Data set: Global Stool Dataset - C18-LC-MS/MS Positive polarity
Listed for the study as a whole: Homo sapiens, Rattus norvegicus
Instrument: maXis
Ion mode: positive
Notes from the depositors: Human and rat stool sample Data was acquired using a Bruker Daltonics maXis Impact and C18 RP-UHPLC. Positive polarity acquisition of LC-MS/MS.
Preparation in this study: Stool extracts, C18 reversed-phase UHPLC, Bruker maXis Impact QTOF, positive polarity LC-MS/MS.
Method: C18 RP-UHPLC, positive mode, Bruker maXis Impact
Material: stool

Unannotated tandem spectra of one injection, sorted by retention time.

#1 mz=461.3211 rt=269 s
110.076 403
120.087 405
136.078 353
150.095 424
166.092 780
180.109 831
182.065 318
206.094 373
227.129 318
259.122 340
304.183 330
315.147 344
331.184 377
332.236 379
397.302 334
415.310 656
459.249 367
461.320 999

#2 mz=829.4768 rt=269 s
99.050 6
133.091 11
155.076 11
180.109 9
208.107 5
215.148 6
229.165 6
293.193 5
311.134 5
423.226 5
808.497 8
809.498 7
827.297 6
827.359 7
829.478 999

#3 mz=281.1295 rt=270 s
103.059 289
107.056 312
120.086 999
121.090 195
133.046 236
133.069 190
134.031 334
134.103 209
145.071 156
148.119 244
151.055 234
152.040 289
159.085 162
161.066 440
163.057 728
174.100 153
219.125 377
220.121 152

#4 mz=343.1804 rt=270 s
96.049 427
103.060 91
107.055 115
120.086 679
128.055 152
129.074 93
130.070 95
146.066 999
147.069 138
149.077 119
166.091 230
175.096 104
180.108 142
190.089 99
192.073 154
263.096 90
341.195 93
343.181 374

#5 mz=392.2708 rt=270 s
120.086 858
124.082 171
130.067 172
159.099 196
166.092 277
180.110 566
192.112 195
199.187 509
202.102 229
204.110 193
212.117 242
226.132 224
233.173 319
271.131 999
272.139 270
279.180 336
390.215 181
390.247 221

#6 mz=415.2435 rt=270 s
99.048 244
120.085 246
132.085 250
133.093 288
143.124 570
144.087 280
159.097 590
170.069 250
180.109 999
187.093 280
227.222 333
232.109 285
288.135 281
305.169 327
347.180 382
349.198 257
375.217 282
391.210 356

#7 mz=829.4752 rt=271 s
155.074 11
156.079 12
160.104 10
177.118 19
180.107 21
182.086 11
229.162 12
245.132 10
303.185 22
305.198 10
331.092 10
407.157 10
408.254 11
519.182 10
520.195 10
827.395 11
827.563 10
829.476 999

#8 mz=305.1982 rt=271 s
106.068 57
108.086 112
120.087 98
121.092 110
124.080 161
125.086 54
134.101 63
136.081 82
138.097 144
162.098 80
166.092 90
167.096 59
168.106 52
180.109 999
181.112 148
243.121 51
245.175 215
246.179 59

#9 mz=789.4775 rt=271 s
133.090 9
134.095 6
136.083 5
155.078 10
163.045 6
173.094 7
180.108 14
182.089 15
303.185 13
397.238 5
658.324 5
785.458 15
786.365 7
786.451 31
787.349 6
787.447 14
789.480 999

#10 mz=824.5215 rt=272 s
111.049 331
125.065 247
133.092 999
155.076 588
173.085 369
177.119 900
180.110 245
182.090 395
229.165 263
243.138 344
259.076 255
265.180 263
303.176 262
311.148 271
337.185 245
343.179 270
489.274 247
822.348 370

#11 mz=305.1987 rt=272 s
108.086 116
120.085 137
121.093 113
122.102 33
124.081 175
134.103 37
138.096 173
162.097 99
163.130 40
166.093 117
167.100 46
168.107 55
180.109 999
181.111 122
245.175 259
246.175 34
303.125 40
305.195 39

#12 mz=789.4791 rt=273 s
116.076 20
126.092 18
155.076 55
180.111 29
213.132 15
243.147 15
275.143 15
291.179 19
303.183 20
388.195 17
397.232 17
448.163 16
477.181 15
785.449 24
786.446 66
787.345 16
787.449 44
789.479 999

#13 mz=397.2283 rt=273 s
126.098 30
141.108 38
150.098 43
164.076 22
180.109 60
183.154 33
196.125 21
198.098 37
212.115 61
213.119 34
236.130 22
254.196 51
271.130 128
272.139 999
273.140 221
274.140 33

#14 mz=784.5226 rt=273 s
133.092 791
155.076 363
163.045 325
166.093 601
177.120 756
180.109 999
181.109 372
206.084 402
244.113 407
301.166 423
305.197 926
309.203 468
397.264 311
421.179 339
550.273 325
766.433 311
782.319 391
784.515 412

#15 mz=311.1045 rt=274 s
131.054 60
147.050 146
175.093 51
194.079 56
195.088 101
205.074 87
209.105 68
219.089 115
223.085 999
224.087 170
225.098 48
233.069 130
234.075 48
237.102 149
247.087 92
249.100 72
251.081 518
252.083 129

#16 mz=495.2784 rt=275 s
129.108 417
157.107 744
166.096 404
180.109 999
187.115 422
187.150 413
206.089 456
211.124 399
217.100 461
263.150 602
293.200 404
315.143 401
331.177 461
374.196 394
375.144 404
435.264 392
493.220 734
493.255 504

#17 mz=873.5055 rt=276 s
111.051 9
133.090 10
155.078 7
159.069 6
180.108 11
215.141 8
258.125 10
303.185 8
305.202 13
357.129 9
361.138 6
382.202 6
395.209 7
397.242 7
419.231 6
579.220 8
852.521 9
873.507 999

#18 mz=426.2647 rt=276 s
99.047 554
107.055 273
120.086 313
124.080 363
129.110 377
133.072 259
133.091 506
155.076 340
180.109 999
189.082 343
208.105 282
210.118 309
229.167 270
235.124 243
239.147 242
240.131 260
300.157 259
304.138 277

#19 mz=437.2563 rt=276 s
116.074 207
130.068 181
133.071 332
134.100 213
141.072 999
156.083 173
159.096 181
180.110 256
181.112 202
204.110 450
205.114 176
258.126 180
291.150 188
305.170 189
319.138 173
347.181 199
393.228 187
435.305 267

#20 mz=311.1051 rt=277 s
115.060 68
131.050 68
147.050 110
180.106 78
190.085 68
191.093 112
195.089 78
219.090 114
223.085 999
224.088 215
231.090 74
233.070 211
237.101 200
247.087 105
249.102 81
251.082 658
252.086 94
253.093 86

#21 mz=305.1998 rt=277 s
95.090 32
108.086 163
110.101 27
120.086 116
121.094 118
122.101 42
124.082 154
138.097 193
162.098 97
166.094 162
167.099 36
168.109 26
180.110 999
181.113 131
200.116 25
245.139 42
245.175 191
246.179 28

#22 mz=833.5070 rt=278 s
153.061 10
155.076 12
166.098 14
175.124 11
177.123 12
180.109 16
247.148 10
288.130 10
305.200 14
385.150 11
444.277 10
499.187 11
829.476 34
830.314 10
830.483 40
831.405 15
831.491 21
833.509 999

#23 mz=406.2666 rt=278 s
120.085 309
133.093 345
149.064 219
159.101 226
162.103 237
165.063 270
166.093 284
176.075 216
177.121 397
180.110 999
212.110 285
216.066 220
218.092 260
223.115 217
229.123 214
245.138 250
289.154 238
326.121 253

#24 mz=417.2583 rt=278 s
107.055 443
128.077 299
130.071 472
133.090 578
143.123 365
144.084 370
146.065 333
159.098 556
166.095 345
180.111 999
181.112 308
188.079 503
206.128 297
226.128 620
228.115 299
287.156 410
293.160 428
310.116 299

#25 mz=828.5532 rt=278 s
116.078 291
120.088 192
133.091 999
175.102 260
177.119 641
180.110 546
219.135 199
221.151 403
229.167 243
303.184 280
305.200 586
306.203 261
309.213 203
444.258 254
617.403 196
811.524 191
812.549 192
828.541 258

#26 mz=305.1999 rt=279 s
95.090 35
108.086 137
110.101 24
120.086 118
121.094 76
124.081 156
134.101 25
138.098 214
162.098 85
166.094 133
167.100 40
168.109 26
180.110 999
181.112 111
200.150 25
217.178 40
245.175 196
246.180 36

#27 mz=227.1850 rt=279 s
87.058 56
97.070 80
98.100 91
99.105 76
112.115 122
114.049 185
114.097 152
132.866 64
143.122 68
154.166 999
155.166 182
156.167 85
178.094 60
182.160 204
183.166 99
199.187 186
199.228 82
227.187 145

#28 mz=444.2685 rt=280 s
119.090 194
126.096 306
150.063 260
152.077 260
154.098 244
166.094 391
168.109 219
180.109 419
181.117 196
199.119 211
241.147 232
283.155 340
299.152 219
301.166 806
302.164 290
317.163 999
318.168 261
426.221 204

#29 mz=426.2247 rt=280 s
116.075 40
126.098 41
128.076 64
138.096 55
147.050 175
180.109 999
181.112 111
241.105 51
245.091 57
257.138 42
283.122 39
300.147 151
301.131 662
302.135 114
410.252 223
411.254 80
424.208 62
424.289 94

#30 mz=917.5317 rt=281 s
111.044 10
129.104 9
133.092 21
180.111 15
182.083 11
213.134 14
303.176 12
305.196 10
306.206 9
323.116 10
353.155 9
396.188 9
425.260 11
445.260 9
512.212 10
558.236 10
712.306 10
917.534 999

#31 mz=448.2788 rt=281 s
99.050 362
120.086 999
133.067 396
133.093 900
144.086 368
159.097 569
166.094 516
177.118 552
180.110 758
197.143 320
199.105 330
216.111 332
271.121 398
271.213 421
309.138 377
326.135 387
432.206 413
446.196 358

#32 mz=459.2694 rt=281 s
125.066 189
132.083 184
133.092 244
137.066 250
147.051 191
180.109 436
185.170 463
199.189 186
227.184 223
294.149 999
305.167 177
331.178 223
349.196 232
391.208 255
393.225 232
412.199 174
435.240 274
457.222 210

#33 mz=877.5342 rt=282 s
133.093 25
166.092 22
180.110 22
205.109 12
226.124 18
229.164 24
245.137 12
303.182 16
305.200 19
355.177 25
583.339 15
584.329 15
649.321 12
873.501 40
874.506 33
875.394 14
875.510 32
877.536 999

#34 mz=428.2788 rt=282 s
102.072 469
120.084 179
124.082 209
130.071 237
133.091 656
138.098 224
146.067 270
147.052 239
170.069 257
180.108 999
181.112 204
185.075 194
244.122 215
272.142 230
301.133 364
321.132 182
369.169 179
410.244 265

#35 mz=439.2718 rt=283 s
120.085 229
133.092 615
137.069 192
144.085 194
145.070 189
156.083 304
166.095 350
168.109 224
177.117 360
180.110 999
181.112 201
184.138 189
208.107 378
271.156 253
284.137 277
378.110 282
437.185 192
437.235 290

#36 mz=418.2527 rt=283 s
128.074 82
146.102 108
159.099 158
160.118 74
166.092 81
180.109 300
194.125 130
206.126 378
219.137 69
220.142 738
232.143 258
233.143 84
241.142 82
249.169 282
258.126 83
258.171 96
293.163 999
294.165 178

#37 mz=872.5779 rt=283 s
122.065 199
131.075 400
133.092 914
134.095 204
155.074 207
177.120 999
180.108 395
182.094 195
219.129 271
299.111 215
300.145 220
303.181 205
305.199 492
319.138 201
426.217 249
432.218 215
855.560 252
872.579 364

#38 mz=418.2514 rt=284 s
146.103 130
159.098 92
160.118 153
166.093 213
180.110 332
194.125 157
206.126 497
207.128 82
220.142 827
221.145 146
232.143 471
233.145 112
249.170 290
258.124 123
276.135 175
293.163 999
294.164 189
295.174 133

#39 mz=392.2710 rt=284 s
103.059 84
120.086 999
121.088 105
150.099 45
155.082 39
157.106 39
161.068 40
172.083 39
180.109 122
188.077 36
191.077 44
199.189 36
233.174 298
234.178 53
245.197 57
261.172 37
271.133 130
272.140 48

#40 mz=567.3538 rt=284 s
109.069 327
133.093 459
137.065 399
141.062 265
149.065 261
155.075 335
177.120 576
180.111 999
181.054 284
199.106 304
239.153 351
257.124 317
262.096 271
303.184 287
441.254 556
565.240 315
565.279 284
565.332 268

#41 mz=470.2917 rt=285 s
99.050 319
120.085 449
122.069 267
124.082 243
133.091 473
137.066 298
144.087 260
155.076 466
156.081 252
166.094 233
177.118 330
180.109 526
182.100 422
320.153 202
343.178 353
346.172 380
347.184 999
468.250 202

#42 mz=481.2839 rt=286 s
99.051 434
133.068 465
133.091 453
136.080 540
137.072 507
144.085 455
156.081 436
180.108 765
187.091 442
221.146 425
298.118 450
349.191 511
359.175 432
375.209 442
393.221 480
435.238 778
437.252 528
479.267 999

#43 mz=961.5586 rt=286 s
109.033 30
124.094 23
133.091 23
155.078 66
159.070 23
180.107 44
215.153 34
217.114 25
225.086 30
226.078 27
301.164 27
304.187 24
508.210 23
510.198 23
959.379 30
959.447 28
959.489 36
961.559 999

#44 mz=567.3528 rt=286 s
124.081 275
133.092 670
155.076 555
159.096 268
177.116 320
180.109 999
183.158 372
187.114 283
195.132 300
233.090 332
265.118 759
309.110 670
310.111 298
325.192 303
342.249 370
445.248 462
565.305 337
565.317 384

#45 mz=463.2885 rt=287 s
116.075 123
120.085 143
133.094 160
159.121 102
162.098 114
168.087 98
177.118 85
180.109 152
207.122 999
208.124 190
209.141 83
223.160 118
235.117 341
245.163 76
339.247 82
415.264 76
427.270 135
463.288 102

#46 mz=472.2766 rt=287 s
120.085 74
136.091 152
166.094 102
167.076 210
168.084 272
170.101 66
180.110 239
181.111 102
182.101 628
306.145 62
345.199 84
346.162 93
347.186 999
348.189 193
469.767 61
470.264 109
470.324 65
472.277 416

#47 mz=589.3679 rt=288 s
113.064 261
124.080 269
133.090 999
137.064 408
153.061 275
155.077 504
160.048 239
166.095 293
177.118 304
180.111 898
195.135 549
199.105 350
239.160 242
263.151 261
287.163 300
331.190 259
402.193 306
586.332 249

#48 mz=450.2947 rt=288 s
120.086 182
127.090 216
132.087 120
133.091 227
143.126 243
159.100 262
166.095 213
171.120 116
180.110 999
181.113 151
213.150 175
248.104 115
258.174 129
298.115 123
303.184 310
326.139 162
334.151 125
335.155 163

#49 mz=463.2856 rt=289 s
110.081 155
116.076 165
120.088 292
130.095 175
136.080 140
137.067 213
148.120 138
156.084 197
162.101 138
163.088 162
166.093 242
180.109 455
181.110 173
192.112 180
207.123 999
229.168 140
235.118 519
461.212 248

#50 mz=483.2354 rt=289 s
110.074 246
120.087 219
156.084 209
159.099 276
163.050 235
166.094 250
172.086 246
176.113 425
180.109 581
240.126 199
286.121 634
301.106 201
315.149 200
358.146 282
359.153 875
360.160 999
438.313 211
483.237 424

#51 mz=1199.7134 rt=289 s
99.049 45
133.093 34
141.063 33
155.076 100
167.076 34
177.118 50
180.109 44
199.100 57
204.097 40
225.088 61
235.127 76
243.136 49
249.149 34
303.128 36
303.185 51
570.245 38
621.239 48
1199.714 999

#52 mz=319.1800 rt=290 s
106.071 124
107.078 36
124.082 96
132.087 70
134.066 203
135.073 98
136.082 61
148.083 999
149.088 167
164.078 49
166.094 805
167.097 72
176.078 183
194.090 592
195.092 67
231.159 40
259.154 53
273.173 51

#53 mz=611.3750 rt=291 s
126.096 142
133.071 150
133.092 380
166.094 268
177.120 167
180.110 307
292.168 152
343.179 497
344.187 594
345.197 892
346.199 205
470.285 999
471.290 287
484.267 248
486.283 707
487.285 294
609.356 430
611.370 913

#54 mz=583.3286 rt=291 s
136.079 273
166.094 301
180.110 711
217.083 300
223.154 672
304.177 211
341.163 774
344.187 274
520.294 491
521.301 251
537.318 613
538.321 315
564.251 242
566.264 212
581.294 245
581.345 278
581.390 217
583.329 999

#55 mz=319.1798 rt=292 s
106.070 104
110.067 66
124.083 130
132.085 74
134.065 192
135.073 86
136.081 112
148.082 999
149.087 114
166.093 683
167.095 105
176.076 222
177.083 68
194.090 551
196.105 64
258.127 81
259.155 86
273.175 64

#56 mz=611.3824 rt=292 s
131.074 261
133.092 999
137.066 296
155.077 270
166.094 393
168.110 298
175.102 262
177.119 610
180.110 609
287.161 319
343.180 820
344.188 942
345.195 963
470.285 555
484.269 419
486.283 483
608.342 286
609.358 600

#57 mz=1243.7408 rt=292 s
131.076 26
133.094 46
141.059 32
143.081 30
155.077 56
159.073 26
173.087 42
177.120 26
206.122 27
243.139 31
276.124 30
332.196 40
429.234 26
463.279 28
641.320 27
1118.545 27
1240.799 26
1243.741 999

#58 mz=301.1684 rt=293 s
117.075 183
120.089 371
124.078 270
134.104 222
135.108 197
138.095 280
164.079 202
164.120 188
179.083 197
180.112 999
185.080 251
203.123 198
216.113 192
229.080 190
244.072 190
244.147 181
257.141 239
282.117 205

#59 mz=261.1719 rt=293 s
91.061 51
103.058 191
105.076 138
113.041 100
114.048 85
114.097 60
118.072 35
119.094 42
120.086 999
121.090 150
129.076 55
132.087 89
146.103 39
170.110 70
188.151 394
189.154 88
216.147 95
233.176 71

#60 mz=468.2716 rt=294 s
110.075 53
156.082 44
178.091 40
180.110 96
225.148 43
271.157 35
278.185 28
283.160 40
284.162 28
285.172 183
301.171 32
343.180 253
344.188 999
345.192 259
346.193 45
347.183 42
466.330 36
468.270 114
